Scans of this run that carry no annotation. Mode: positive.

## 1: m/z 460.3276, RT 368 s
424.3069 100
394.2938 40
406.2961 29
442.3157 27
425.3096 25
274.2527 22
262.2513 19
395.3006 18
280.2646 14
304.2621 12
407.2955 11
292.2625 10
226.1065 9
396.3129 8
443.3198 8
376.2854 7
250.2509 7
460.3253 6

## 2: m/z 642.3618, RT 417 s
339.2879 100
188.0923 53
558.3192 45
340.2934 25
152.0692 23
559.3232 17
122.0576 13
140.0694 12
206.1017 10
220.0351 8
540.3087 8
294.0694 6
341.2954 5
170.0817 5
588.3264 4
123.0624 4
276.0654 4
624.3547 3

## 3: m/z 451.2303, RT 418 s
451.2305 100
313.2748 40
282.2786 10
314.2753 3
155.0092 2
85.0994 2
239.2375 2
173.0179 1
216.0619 1
98.9856 1
136.9292 1
283.2807 1
71.0854 1

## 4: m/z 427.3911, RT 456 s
324.3258 100
309.2793 30
325.3321 18
267.2689 5
310.2885 4
326.3335 4

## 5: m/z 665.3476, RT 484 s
665.3510 100
663.4653 24
355.2239 10
622.0259 10
337.1038 7
365.1097 5

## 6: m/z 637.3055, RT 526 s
581.2421 100
393.0859 47
582.2462 36
525.1808 35
337.0244 32
637.3054 32
147.1165 11
526.1835 10
583.2482 9
394.0888 8
469.1183 6
295.1101 4
239.0447 4
189.1628 4
338.0273 3

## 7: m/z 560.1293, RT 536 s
560.1312 100
358.0663 18
225.0588 15
357.0697 8
360.0693 8
301.0668 7
359.0701 7

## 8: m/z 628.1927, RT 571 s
355.0696 100
223.0626 61
299.0623 40
356.0697 36
285.0092 30
371.0989 26
225.0428 24
359.0293 21
357.0671 18
281.0508 18
429.0919 13
224.0632 13
300.0606 12
266.9975 12
360.0291 12
286.0099 10
297.0811 10
149.0453 9

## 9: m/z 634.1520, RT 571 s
634.1516 100
357.0657 18
358.0662 15
355.0706 13
356.0620 13
359.0689 11
223.0609 11
287.0061 10
299.0640 10
225.0623 9
301.0548 9
285.0116 8
361.0225 7
365.1035 6
225.0397 6
227.0436 6
281.0550 6
224.0619 5

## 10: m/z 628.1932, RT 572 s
355.0703 100
223.0625 57
299.0620 41
225.0436 39
356.0696 34
285.0101 32
359.0274 23
281.0501 19
371.1002 18
357.0668 16
300.0616 13
73.0464 11
286.0087 11
429.0804 10
149.0468 9
224.0601 9
372.0983 9
341.0212 9

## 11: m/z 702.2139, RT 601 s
355.0690 100
299.0614 48
359.0280 45
223.0624 42
575.5057 41
356.0694 33
285.0098 31
371.0993 29
429.0907 22
225.0421 20
281.0499 16
576.5078 15
357.0672 14
149.0453 12
360.0273 12
372.0998 11
224.0639 11
300.0611 11

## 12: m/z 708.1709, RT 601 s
708.1680 100
358.0684 12
357.0675 12
225.0578 10
355.0669 9
360.0280 9
373.0980 8
361.0251 8
359.0646 7
356.0640 7
223.0623 6
365.1001 6
362.0291 6
431.0896 5
286.0079 4
363.0196 4
167.0529 4
301.0598 4

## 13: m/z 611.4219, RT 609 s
611.4233 100
203.0509 4

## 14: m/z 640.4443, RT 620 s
640.4427 100
203.0487 5

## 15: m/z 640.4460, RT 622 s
640.4454 100
639.4260 6

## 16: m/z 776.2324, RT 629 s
355.0704 100
299.0625 36
371.1012 33
223.0631 26
359.0291 25
356.0701 25
285.0092 20
429.0867 18
372.1021 16
357.0682 14
341.0163 13
184.0720 13
281.0510 12
300.0622 11
430.0892 10
225.0409 10
297.0792 9
360.0296 8

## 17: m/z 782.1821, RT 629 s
782.1884 100
184.0738 45
357.0698 17
355.0676 15
356.0690 13
299.0630 13
358.0651 9
361.0227 9
373.0981 8
359.0265 6
301.0590 6
431.0941 6
300.0641 5
287.0073 5
225.0544 5
430.0892 5
223.0646 5
359.0669 5

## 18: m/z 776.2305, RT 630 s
355.0708 100
359.0277 49
299.0600 47
223.0636 36
356.0693 34
371.1001 32
285.0092 29
184.0745 22
357.0671 20
429.0878 20
281.0529 16
360.0322 16
341.0177 15
300.0608 14
372.1068 12
361.0247 12
225.0436 11
297.0837 11

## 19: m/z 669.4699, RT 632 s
669.4669 100
575.4991 4

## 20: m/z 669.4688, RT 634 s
669.4655 100
575.5092 5
173.1542 4
667.4013 4

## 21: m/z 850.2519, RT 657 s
355.0692 100
356.0698 34
299.0616 34
371.1015 32
359.0284 30
429.0898 23
357.0689 22
223.0627 22
285.0049 18
373.0977 18
281.0512 18
372.1062 18
341.0160 11
430.0912 10
360.0312 10
225.0426 10
445.1208 10
224.0660 9

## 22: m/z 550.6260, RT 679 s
550.6313 100
550.5564 5

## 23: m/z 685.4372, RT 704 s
685.4350 100
684.4407 2

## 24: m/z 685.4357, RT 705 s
685.4359 100
553.3290 1

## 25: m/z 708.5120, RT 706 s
607.3918 100
551.3301 91
663.4531 86
495.2655 82
608.3942 44
664.4559 41
552.3347 30
496.2736 16
553.3349 13
665.4597 13
609.4064 8
708.5114 5
439.2029 5
440.2095 5
705.4971 4
608.3326 4
551.2645 4

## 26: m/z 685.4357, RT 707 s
685.4362 100
553.3367 1

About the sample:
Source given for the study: food metagenome
MS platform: maXis
Extract: ethanol-water
Method: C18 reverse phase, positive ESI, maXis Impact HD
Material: food
Dataset: GFOP - Food - Plate1-26;28
